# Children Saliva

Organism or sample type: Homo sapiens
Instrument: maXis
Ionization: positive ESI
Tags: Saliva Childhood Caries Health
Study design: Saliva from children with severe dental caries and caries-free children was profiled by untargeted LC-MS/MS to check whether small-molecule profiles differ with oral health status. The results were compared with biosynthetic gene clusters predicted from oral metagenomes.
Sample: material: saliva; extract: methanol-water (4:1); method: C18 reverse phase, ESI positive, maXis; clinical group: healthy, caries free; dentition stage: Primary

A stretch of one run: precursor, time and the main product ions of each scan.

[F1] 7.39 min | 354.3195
  121.0995(15)
  145.9902(18)
  168.1422(14)
  307.2918(14)
  313.2850(25)
  314.1793(64)
  314.2907(18)
  331.2941(42)
  332.2875(13)
  354.3188(100)

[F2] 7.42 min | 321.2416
  107.0823(18)
  115.0379(12)
  151.1493(9)
  193.1362(13)
  219.1814(11)
  245.2222(9)
  319.2274(19)
  319.2795(6)
  319.3068(9)
  321.2440(100)

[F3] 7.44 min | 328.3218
  107.0937(8)
  184.0739(6)
  193.1604(8)
  253.1892(7)
  262.8894(6)
  272.2569(6)
  307.2079(6)
  311.2923(13)
  312.1408(6)
  328.3200(100)

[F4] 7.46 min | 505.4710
  199.0274(19)
  225.2247(24)
  292.2686(19)
  404.3885(22)
  430.3728(19)
  432.3762(40)
  459.3027(20)
  479.9565(20)
  503.4418(43)
  505.4776(100)

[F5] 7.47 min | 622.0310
  101.0581(19)
  117.0892(14)
  118.0904(11)
  175.1344(17)
  233.1735(20)
  369.2731(11)
  381.1298(11)
  540.0065(24)
  561.1618(14)
  622.0293(100)

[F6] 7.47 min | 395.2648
  184.0653(23)
  197.1511(19)
  207.0806(24)
  214.0134(18)
  254.2460(28)
  293.1019(20)
  305.2919(21)
  312.1891(21)
  353.2820(29)
  395.2601(100)

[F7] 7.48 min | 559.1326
  223.0669(2)
  225.0613(2)
  269.0003(3)
  356.0767(3)
  357.0604(3)
  371.0966(5)
  373.0950(8)
  374.1018(2)
  375.1039(5)
  559.1308(100)

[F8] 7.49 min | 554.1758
  223.0638(59)
  266.9998(15)
  281.0488(25)
  285.0097(16)
  297.0834(15)
  299.0583(17)
  355.0689(70)
  371.1008(100)
  372.1031(37)
  373.0957(19)

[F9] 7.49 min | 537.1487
  223.0628(24)
  225.0402(20)
  266.9957(25)
  281.0502(28)
  285.0038(30)
  287.0055(23)
  299.0604(30)
  355.0714(100)
  371.1010(93)
  372.1187(22)

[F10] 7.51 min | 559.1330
  197.1546(10)
  209.0298(10)
  298.0799(8)
  300.0648(6)
  313.1483(7)
  356.0659(6)
  357.0725(9)
  373.1049(7)
  384.2163(7)
  559.1332(100)

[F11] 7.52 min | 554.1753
  223.0617(60)
  225.0431(17)
  266.9991(15)
  281.0510(16)
  355.0676(53)
  356.0697(15)
  371.1005(100)
  372.1016(17)
  373.0962(21)
  445.1258(19)

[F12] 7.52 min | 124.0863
  123.0806(10)
  123.1172(7)
  124.0874(100)
  124.1309(1)

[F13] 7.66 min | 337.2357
  122.0705(6)
  151.1316(8)
  228.0523(7)
  239.0411(9)
  276.9817(6)
  297.2137(6)
  315.9343(9)
  321.3105(6)
  335.2603(6)
  337.2356(100)

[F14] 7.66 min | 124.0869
  115.9628(6)
  124.0886(100)

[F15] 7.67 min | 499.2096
  187.0220(8)
  227.0392(8)
  288.0143(14)
  304.0094(100)
  305.0133(15)
  306.0103(9)
  313.0094(10)
  331.0202(19)
  472.1954(16)
  473.2010(3)

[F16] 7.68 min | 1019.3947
  335.0002(6)
  497.3033(6)
  519.4970(6)
  521.1863(100)
  521.2575(7)
  522.1918(24)
  523.1902(7)
  523.3549(11)
  524.1969(8)
  543.3593(6)

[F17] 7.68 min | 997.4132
  304.0098(39)
  331.0209(23)
  497.2847(22)
  499.2074(100)
  500.2144(21)
  521.1888(34)
  535.3204(19)
  576.1592(18)
  671.6370(18)
  748.3358(18)

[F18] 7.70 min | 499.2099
  187.0210(15)
  288.0141(13)
  304.0101(100)
  305.0194(18)
  306.0064(11)
  306.0301(7)
  331.0265(11)
  332.0253(8)
  472.1984(10)
  497.2842(11)

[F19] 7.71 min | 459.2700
  277.0619(9)
  291.0783(57)
  292.0846(9)
  347.1409(60)
  348.1374(11)
  383.3034(8)
  403.1996(85)
  404.2069(15)
  457.2999(17)
  459.2666(100)

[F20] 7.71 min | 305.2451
  138.0568(49)
  149.1406(55)
  160.0034(40)
  167.0143(32)
  175.1054(49)
  182.9084(53)
  235.2420(46)
  246.0938(35)
  271.2398(39)
  305.2476(100)

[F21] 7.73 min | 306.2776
  118.0665(22)
  120.9932(13)
  138.0506(35)
  139.0558(17)
  140.1582(9)
  188.9656(12)
  189.1615(9)
  231.0196(9)
  267.2747(10)
  306.2762(100)

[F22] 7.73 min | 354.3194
  161.0957(44)
  176.1214(8)
  177.0930(14)
  249.1851(100)
  250.1841(8)
  265.1783(7)
  331.3064(32)
  332.3059(8)
  336.3115(6)
  354.3197(18)

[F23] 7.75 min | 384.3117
  95.0847(34)
  109.0992(47)
  110.0869(34)
  114.1289(30)
  127.1546(53)
  177.0897(44)
  249.1859(98)
  382.2531(41)
  382.2993(86)
  384.3168(100)

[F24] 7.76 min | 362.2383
  185.0571(91)
  186.0620(9)
  203.0664(15)
  243.0987(32)
  244.1051(5)
  273.1462(100)
  274.1517(23)
  342.3046(6)

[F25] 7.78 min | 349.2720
  151.1524(7)
  165.0921(6)
  180.8714(5)
  195.1713(6)
  302.1622(7)
  307.2543(7)
  329.3203(6)
  331.2891(8)
  347.2614(10)
  349.2699(100)

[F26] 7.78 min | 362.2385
  167.0320(19)
  185.0560(42)
  243.0971(41)
  268.2646(16)
  273.1474(100)
  274.1443(17)
  291.1591(17)
  331.1869(18)
  342.3052(47)
  360.2929(16)

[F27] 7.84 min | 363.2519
  137.0617(38)
  149.0204(57)
  185.0572(43)
  273.1467(79)
  276.2683(48)
  287.1461(43)
  290.0471(35)
  305.9161(40)
  359.3080(46)
  361.3054(100)

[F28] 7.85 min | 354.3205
  99.0590(22)
  99.1178(24)
  213.2052(15)
  228.1025(19)
  311.1483(15)
  313.2907(33)
  331.3050(71)
  332.3202(16)
  352.3524(16)
  354.3199(100)

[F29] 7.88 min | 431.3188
  102.9856(46)
  120.9873(54)
  125.1350(37)
  125.1583(40)
  147.1144(30)
  173.9629(32)
  181.1049(41)
  307.1929(100)
  365.3322(35)
  431.3142(54)

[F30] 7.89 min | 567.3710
  135.1225(6)
  277.1802(51)
  278.1780(6)
  279.1888(18)
  327.1607(41)
  328.1607(11)
  329.1725(13)
  511.3862(7)
  551.4287(8)
  567.3677(100)

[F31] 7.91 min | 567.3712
  193.0157(6)
  277.1770(78)
  278.1848(15)
  279.1933(12)
  327.1575(55)
  328.1695(7)
  329.1820(11)
  525.3154(13)
  565.2244(6)
  567.3680(100)

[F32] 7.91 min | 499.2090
  187.0229(13)
  227.0413(12)
  260.0195(7)
  288.0155(15)
  304.0107(100)
  305.0120(12)
  306.0139(9)
  313.0136(8)
  331.0218(9)
  472.1988(9)

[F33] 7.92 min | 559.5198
  120.9957(9)
  331.0264(16)
  486.4257(14)
  488.4409(10)
  499.2112(30)
  500.2062(13)
  501.2061(13)
  521.1880(18)
  557.5151(12)
  559.5175(100)

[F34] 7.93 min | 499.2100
  187.0208(11)
  227.0404(7)
  288.0172(19)
  304.0103(100)
  305.0126(13)
  306.0104(10)
  313.0132(11)
  331.0214(16)
  472.1994(9)
  473.2007(5)

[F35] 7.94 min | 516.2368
  173.0101(13)
  187.0162(13)
  195.1352(28)
  288.0150(18)
  304.0057(100)
  313.0034(13)
  331.0236(29)
  472.1904(14)
  499.2148(44)
  500.2153(31)

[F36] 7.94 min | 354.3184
  114.0796(12)
  117.0770(7)
  147.0838(12)
  177.0866(11)
  249.1842(20)
  313.2925(19)
  314.3058(11)
  331.2992(73)
  332.3114(14)
  354.3138(100)

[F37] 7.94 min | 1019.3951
  334.9930(5)
  519.3296(4)
  521.1903(100)
  522.1932(24)
  523.1884(12)

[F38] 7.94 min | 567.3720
  120.9942(6)
  177.0226(8)
  277.1774(51)
  307.1970(6)
  327.1606(43)
  329.1783(7)
  335.2322(7)
  363.1982(7)
  564.3719(6)
  567.3685(100)

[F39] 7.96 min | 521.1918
  85.0989(3)
  113.1394(3)
  123.1168(3)
  137.1302(3)
  279.0908(3)
  326.2832(3)
  335.0031(3)
  519.3572(3)
  519.4885(7)
  521.1913(100)

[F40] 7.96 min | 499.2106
  187.0222(17)
  213.1631(8)
  227.0374(12)
  288.0199(14)
  304.0148(100)
  305.0164(20)
  306.0117(21)
  307.2188(10)
  331.0219(12)
  472.2126(13)

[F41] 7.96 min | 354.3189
  97.1009(14)
  109.1001(12)
  111.1140(13)
  114.0760(14)
  124.1169(12)
  267.2546(18)
  311.3036(12)
  331.2988(82)
  332.3000(15)
  354.3162(100)

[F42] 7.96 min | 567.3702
  193.0096(11)
  277.1753(35)
  278.1750(14)
  279.1966(19)
  313.2544(7)
  327.1646(26)
  329.1782(12)
  363.2969(8)
  381.3450(9)
  567.3704(100)

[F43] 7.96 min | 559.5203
  123.1192(6)
  186.1538(5)
  193.0196(4)
  420.3869(11)
  422.3913(8)
  486.4269(25)
  487.4344(10)
  488.4441(11)
  542.4794(5)
  559.5200(100)

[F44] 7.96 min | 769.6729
  164.9847(11)
  178.9999(23)
  180.0025(7)
  180.9998(7)
  194.9906(10)
  197.0065(6)
  213.0053(8)
  228.9981(6)
  431.2924(5)
  769.6713(100)

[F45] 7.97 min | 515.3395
  102.9456(40)
  169.0884(41)
  191.1411(38)
  195.1371(81)
  286.0638(43)
  330.9976(43)
  347.1582(100)
  387.2261(40)
  512.4249(35)
  513.3729(74)

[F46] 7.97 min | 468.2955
  187.0176(100)
  203.1420(68)
  230.8002(62)
  237.1291(57)
  300.1605(87)
  301.1541(74)
  329.1729(83)
  357.1364(58)
  427.4015(64)
  466.3275(82)

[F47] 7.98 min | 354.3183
  99.0597(15)
  101.0400(17)
  111.0680(14)
  113.0796(23)
  249.1839(20)
  313.2921(30)
  331.3015(100)
  332.2992(39)
  352.2899(18)
  354.3201(65)

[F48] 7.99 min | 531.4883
  163.0730(94)
  177.0897(50)
  412.3851(21)
  421.3312(59)
  422.3253(38)
  458.4004(97)
  459.4070(27)
  497.3810(48)
  498.3861(32)
  531.4841(100)

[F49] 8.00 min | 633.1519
  223.0634(4)
  225.0499(2)
  356.0743(3)
  357.0706(3)
  371.1030(6)
  372.1010(4)
  373.0988(10)
  374.1017(5)
  447.1189(2)
  633.1518(100)

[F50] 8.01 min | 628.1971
  223.0629(35)
  266.9996(22)
  281.0508(22)
  285.0090(18)
  299.0620(18)
  355.0682(66)
  371.1004(100)
  372.1016(26)
  373.0964(18)
  445.1218(30)

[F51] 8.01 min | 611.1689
  223.0652(48)
  266.9969(20)
  299.0693(38)
  355.0689(100)
  356.0726(24)
  371.1000(100)
  372.1031(30)
  373.0992(24)
  445.1254(53)
  447.1214(19)

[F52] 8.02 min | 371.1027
  91.0543(24)
  113.1285(30)
  167.0899(31)
  245.2180(26)
  265.0284(36)
  266.9924(62)
  287.0147(25)
  355.0710(100)
  357.0711(36)
  369.2790(36)

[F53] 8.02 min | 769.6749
  164.9867(8)
  178.9997(28)
  180.0019(6)
  180.9961(7)
  194.9940(10)
  197.0132(10)
  213.0115(11)
  220.0266(6)
  417.2638(6)
  769.6697(100)

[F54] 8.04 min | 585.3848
  127.1126(12)
  173.1133(16)
  310.3305(12)
  401.2084(12)
  461.1649(13)
  515.3303(32)
  551.0704(12)
  567.4725(14)
  583.3595(49)
  585.3785(100)

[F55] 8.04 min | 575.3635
  291.0745(13)
  347.1399(9)
  403.2021(26)
  404.2068(11)
  459.2632(16)
  515.3286(54)
  516.3316(26)
  537.3083(100)
  538.3082(11)
  573.5333(28)

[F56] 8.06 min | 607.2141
  177.1675(4)
  207.9930(12)
  317.0797(3)
  349.0494(4)
  405.2914(3)
  421.0132(100)
  422.0164(15)
  423.0123(8)
  478.3917(4)
  565.2965(4)

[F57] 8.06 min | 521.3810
  281.1188(19)
  312.1757(25)
  322.2431(8)
  322.3559(7)
  406.2452(7)
  449.3890(7)
  455.3675(7)
  457.8309(7)
  519.3177(8)
  521.3823(100)

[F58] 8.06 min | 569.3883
  277.1797(88)
  278.1797(19)
  279.1931(42)
  313.1767(18)
  327.1587(68)
  328.1633(19)
  329.1766(40)
  566.3024(10)
  567.3679(81)
  569.3832(100)

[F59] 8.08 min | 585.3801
  191.0109(2)
  214.0303(2)
  333.1126(3)
  401.1944(2)
  402.1936(3)
  415.1790(3)
  566.3693(2)
  583.2764(3)
  583.3628(40)
  585.3779(100)

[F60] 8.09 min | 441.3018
  114.0909(4)
  167.1058(4)
  197.0771(4)
  314.1670(4)
  329.1814(7)
  337.2965(5)
  438.3105(6)
  439.3059(11)
  439.3621(4)
  441.2989(100)

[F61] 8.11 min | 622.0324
  287.9497(4)
  291.9475(3)
  349.9719(4)
  373.9735(7)
  393.9728(3)
  540.0013(11)
  541.0005(4)
  619.4332(6)
  619.5492(18)
  622.0294(100)

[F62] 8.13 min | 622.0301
  169.0653(5)
  220.1269(5)
  289.9452(8)
  393.9676(7)
  477.9840(5)
  619.4535(11)
  619.4871(9)
  620.0569(6)
  620.4186(6)
  622.0266(100)

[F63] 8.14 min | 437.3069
  115.0781(54)
  153.1607(51)
  167.1093(42)
  179.0750(49)
  211.0942(53)
  312.1714(52)
  313.1794(100)
  395.0828(49)
  435.3271(58)
  435.3941(97)

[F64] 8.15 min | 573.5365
  123.1152(16)
  175.1308(5)
  338.3862(3)
  434.3987(6)
  495.2767(3)
  498.4294(4)
  500.4475(14)
  571.4142(5)
  571.5141(17)
  573.5347(100)

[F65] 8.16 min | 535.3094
  117.0920(13)
  151.1451(17)
  230.1311(13)
  312.1736(52)
  453.1436(14)
  471.3420(100)
  472.3453(43)
  473.3150(17)
  533.3815(39)
  535.3047(76)

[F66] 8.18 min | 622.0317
  157.1221(8)
  193.1187(8)
  206.1406(10)
  290.9265(8)
  311.9667(10)
  372.0435(9)
  477.9938(9)
  619.4491(15)
  620.3987(8)
  622.0316(100)

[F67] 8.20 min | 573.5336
  101.0678(3)
  123.1151(6)
  434.4030(4)
  500.4474(10)
  501.4514(3)
  515.3273(4)
  570.3866(5)
  571.3869(9)
  571.5255(14)
  573.5350(100)

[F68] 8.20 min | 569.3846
  101.0686(12)
  123.1237(12)
  279.1921(37)
  327.1568(20)
  329.1761(17)
  432.3888(8)
  498.4359(12)
  550.4119(15)
  567.3643(24)
  569.3848(100)

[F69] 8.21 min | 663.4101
  112.1182(11)
  121.0091(10)
  189.1158(10)
  345.1612(8)
  417.2587(10)
  495.3098(9)
  540.3152(10)
  549.3604(8)
  661.4433(10)
  663.4047(100)

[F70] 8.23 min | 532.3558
  249.0663(26)
  305.1298(30)
  306.1334(7)
  361.1925(71)
  362.1950(17)
  417.2561(37)
  418.2582(9)
  473.3181(100)
  474.3206(30)
  495.2992(12)

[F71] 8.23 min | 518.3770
  249.0652(20)
  305.1289(41)
  306.1332(7)
  361.1922(69)
  362.1943(17)
  417.2576(38)
  418.2601(12)
  473.3164(100)
  474.3179(38)
  518.3782(30)

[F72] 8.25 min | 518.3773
  249.0670(38)
  305.1312(66)
  361.1918(100)
  417.2518(42)
  418.2551(13)
  443.1783(12)
  473.3171(85)
  474.3196(15)
  475.3358(14)
  518.3767(35)

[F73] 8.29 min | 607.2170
  148.0238(19)
  166.0898(17)
  195.1384(18)
  225.0493(15)
  356.0717(15)
  421.0193(100)
  422.0178(31)
  551.3001(16)
  605.1348(16)
  607.2103(35)

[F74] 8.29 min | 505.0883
  266.9959(29)
  291.1100(75)
  347.1828(55)
  400.9798(44)
  418.9947(34)
  459.3000(31)
  484.3698(28)
  489.0589(100)
  490.0522(56)
  491.0509(52)

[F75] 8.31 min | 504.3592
  235.0510(22)
  236.0589(11)
  291.1136(10)
  347.1746(29)
  403.2385(18)
  427.0946(11)
  459.3038(33)
  489.3231(11)
  501.3823(13)
  504.3625(100)

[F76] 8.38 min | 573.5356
  123.1164(7)
  124.1173(4)
  434.3938(8)
  500.4430(26)
  501.4535(5)
  502.4585(7)
  571.1303(14)
  571.3995(16)
  571.5256(5)
  573.5341(100)

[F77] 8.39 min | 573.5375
  123.1138(3)
  237.1246(2)
  436.4120(4)
  474.4632(2)
  500.4436(11)
  500.4946(2)
  501.4496(7)
  502.4482(2)
  571.4025(14)
  573.5341(100)

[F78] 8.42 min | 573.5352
  123.1180(9)
  177.0891(15)
  359.1989(6)
  500.4478(21)
  501.4458(12)
  502.4656(8)
  503.4610(7)
  571.4019(16)
  571.5251(5)
  573.5352(100)

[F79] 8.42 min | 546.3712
  263.0822(26)
  264.0810(8)
  319.1447(36)
  320.1539(13)
  375.2069(75)
  376.2094(25)
  431.2696(49)
  432.2749(21)
  487.3310(100)
  488.3369(25)

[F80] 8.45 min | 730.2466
  133.0953(27)
  140.1485(34)
  152.0711(49)
  310.1130(41)
  323.2632(27)
  343.0145(33)
  355.0724(27)
  505.0780(36)
  637.1452(28)
  730.2432(100)

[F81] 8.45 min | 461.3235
  83.0553(11)
  225.0417(11)
  233.1550(16)
  236.1186(12)
  263.2333(11)
  294.1379(11)
  401.4189(13)
  459.3407(11)
  459.3704(15)
  461.3243(100)

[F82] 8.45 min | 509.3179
  97.0998(19)
  101.0776(27)
  165.1656(19)
  183.1391(49)
  193.1523(23)
  258.0585(20)
  343.1657(23)
  507.3166(58)
  507.3501(26)
  509.3235(100)

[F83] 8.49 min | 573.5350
  123.1174(14)
  359.2015(7)
  434.3958(6)
  436.4137(5)
  500.4430(18)
  501.4432(8)
  502.4579(11)
  503.4589(5)
  571.5120(5)
  573.5341(100)

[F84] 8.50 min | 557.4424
  163.0738(73)
  251.0479(25)
  292.1210(14)
  445.2623(17)
  449.3626(22)
  450.3500(16)
  486.4349(38)
  525.4106(44)
  541.4440(18)
  557.4368(100)

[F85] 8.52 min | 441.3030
  123.1139(14)
  153.1357(14)
  179.1749(12)
  189.1642(13)
  197.1907(12)
  225.2153(12)
  439.2846(14)
  439.3517(30)
  439.4152(26)
  441.2969(100)

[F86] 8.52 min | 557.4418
  111.1214(51)
  123.1215(38)
  163.0719(100)
  239.1274(37)
  289.1853(36)
  353.1461(43)
  449.3593(37)
  486.4331(63)
  525.4128(89)
  543.4473(41)

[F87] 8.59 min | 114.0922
  113.0942(12)
  114.0911(100)
  114.2631(3)

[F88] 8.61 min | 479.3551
  85.1007(11)
  165.0722(11)
  169.1983(11)
  181.0735(12)
  221.1360(69)
  222.1416(14)
  239.1487(27)
  293.1707(17)
  477.3842(17)
  479.3562(100)

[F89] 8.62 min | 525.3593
  123.0527(54)
  193.0545(50)
  250.1436(64)
  258.1305(64)
  284.2710(59)
  299.2458(60)
  303.1106(68)
  313.1759(100)
  486.3592(57)
  523.3738(59)

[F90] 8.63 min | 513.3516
  120.9975(20)
  124.0825(22)
  195.1334(23)
  289.0987(49)
  345.1535(31)
  401.2264(71)
  402.2237(40)
  457.2923(100)
  458.2860(30)
  513.3499(53)

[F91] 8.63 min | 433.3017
  164.9857(37)
  178.9996(75)
  194.9980(85)
  196.9892(49)
  213.0027(42)
  214.9846(41)
  220.0300(45)
  229.0018(35)
  267.0851(43)
  431.1779(100)

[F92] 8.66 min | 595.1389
  207.0337(28)
  223.0629(63)
  225.0415(28)
  266.9981(26)
  281.0536(68)
  297.0803(61)
  299.0617(86)
  300.0619(32)
  355.0707(100)
  371.1038(37)

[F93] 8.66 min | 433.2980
  164.9857(19)
  179.0020(32)
  194.9911(20)
  197.0112(26)
  210.9921(17)
  229.0020(29)
  281.1053(20)
  413.3826(22)
  431.3473(17)
  433.3005(100)

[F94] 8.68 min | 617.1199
  210.9940(10)
  223.0599(9)
  229.1474(8)
  299.0637(10)
  299.0765(10)
  391.3944(9)
  449.3621(8)
  614.5626(9)
  615.5854(9)
  617.1184(100)

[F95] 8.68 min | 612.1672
  223.0627(37)
  266.9934(34)
  281.0473(44)
  297.0857(43)
  298.0834(29)
  299.0667(100)
  355.0718(88)
  356.0803(48)
  371.1016(25)
  612.1682(32)

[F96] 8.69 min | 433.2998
  97.1019(34)
  178.9664(31)
  179.9980(46)
  194.9930(33)
  337.3033(34)
  377.2605(29)
  431.1787(43)
  431.3450(33)
  431.4000(29)
  433.2974(100)

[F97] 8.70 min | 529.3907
  105.0003(19)
  170.1940(16)
  183.1748(16)
  249.0639(15)
  327.2002(16)
  343.1927(36)
  418.2255(17)
  511.3725(23)
  527.4255(26)
  529.3959(100)

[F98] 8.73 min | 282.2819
  97.1018(16)
  125.0935(11)
  155.1417(15)
  225.0085(7)
  238.2438(8)
  240.1250(12)
  240.2276(10)
  242.2433(3)
  264.2218(8)
  282.2782(100)

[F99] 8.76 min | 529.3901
  97.1033(25)
  303.1149(35)
  345.2083(26)
  360.1785(29)
  363.2281(56)
  415.2378(53)
  469.3613(27)
  471.3117(32)
  527.3741(79)
  529.3949(100)

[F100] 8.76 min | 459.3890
  107.0871(57)
  153.0535(57)
  215.0761(64)
  216.0833(64)
  259.2446(68)
  272.1518(57)
  291.1968(63)
  293.1311(100)
  377.3368(59)
  457.3660(100)

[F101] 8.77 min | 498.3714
  159.0196(52)
  215.0828(100)
  216.0862(10)
  233.0916(6)
  271.1456(48)
  272.1487(9)
  312.1706(5)
  383.2720(5)
  439.3338(58)
  440.3350(18)

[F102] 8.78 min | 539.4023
  101.0707(35)
  263.1992(6)
  281.2920(22)
  282.2782(100)
  283.2819(31)
  299.1983(6)
  299.3040(17)
  537.4794(10)
  537.5349(57)
  539.4098(70)

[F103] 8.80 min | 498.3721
  111.1153(15)
  159.0210(61)
  215.0842(98)
  216.0857(22)
  229.0978(17)
  271.1433(68)
  272.1424(27)
  439.3305(100)
  440.3335(38)
  475.3954(16)

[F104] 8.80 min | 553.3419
  257.2078(34)
  355.2810(18)
  441.2171(20)
  442.2238(8)
  497.2748(100)
  498.2789(32)
  537.4455(43)
  538.4554(10)
  551.3666(9)
  553.3433(16)

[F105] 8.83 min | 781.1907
  299.0571(6)
  343.0222(6)
  355.0697(14)
  357.0636(10)
  371.0994(9)
  372.0981(17)
  373.0970(9)
  373.1223(6)
  447.1138(6)
  781.1866(100)

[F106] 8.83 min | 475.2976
  171.0134(32)
  193.1997(34)
  240.1001(32)
  251.0430(50)
  307.1087(56)
  363.1804(95)
  364.1690(50)
  419.2367(78)
  455.3754(45)
  475.2917(100)

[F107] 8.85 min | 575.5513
  123.1153(14)
  249.2560(6)
  293.1385(4)
  436.4100(5)
  500.4405(9)
  500.4753(7)
  502.4554(9)
  539.4547(4)
  573.5371(16)
  575.5491(100)

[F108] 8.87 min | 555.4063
  95.0932(9)
  101.0872(10)
  177.0906(9)
  211.1157(9)
  223.2554(9)
  299.2356(12)
  537.4642(10)
  552.3858(13)
  553.3907(22)
  555.4025(100)

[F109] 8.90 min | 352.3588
  83.0841(5)
  150.1353(5)
  274.2353(3)
  310.3477(4)
  350.3568(2)
  352.3571(100)

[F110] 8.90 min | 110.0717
  100.9468(100)

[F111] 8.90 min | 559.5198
  95.0834(16)
  97.1071(15)
  151.1521(17)
  179.1479(17)
  195.9904(13)
  255.1980(20)
  262.0848(22)
  372.1523(14)
  532.3901(18)
  559.5222(100)

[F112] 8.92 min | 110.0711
  108.5167(16)
  110.0696(100)

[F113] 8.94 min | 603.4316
  164.9821(17)
  177.0860(19)
  178.9997(47)
  229.0041(21)
  281.1027(27)
  283.1481(15)
  307.1074(17)
  601.4858(100)
  601.5675(89)
  603.4285(38)

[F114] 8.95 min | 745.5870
  225.9882(22)
  238.9994(60)
  256.9744(29)
  309.0784(32)
  393.1740(29)
  493.2605(20)
  505.2553(21)
  679.4490(30)
  702.4234(20)
  745.5805(100)

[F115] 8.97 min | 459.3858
  85.1023(8)
  111.1185(3)
  169.1926(4)
  201.1671(3)
  219.1778(11)
  241.2149(19)
  273.1925(15)
  291.2007(15)
  457.4095(7)
  459.3852(100)

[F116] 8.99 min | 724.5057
  327.0781(25)
  383.1373(28)
  493.2510(30)
  511.2699(31)
  567.3265(44)
  623.3974(37)
  661.4479(29)
  679.4520(74)
  680.4463(46)
  724.5107(100)

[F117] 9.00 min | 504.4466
  114.0911(8)
  139.1493(9)
  183.1289(9)
  241.2166(14)
  273.1921(34)
  291.1971(16)
  459.3892(100)
  460.3880(62)
  461.3837(14)
  502.2527(10)

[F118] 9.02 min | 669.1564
  223.0590(13)
  281.0564(16)
  297.0824(23)
  299.0616(35)
  355.0712(100)
  356.0708(12)
  371.1001(45)
  372.1008(23)
  373.0886(13)
  429.0908(15)
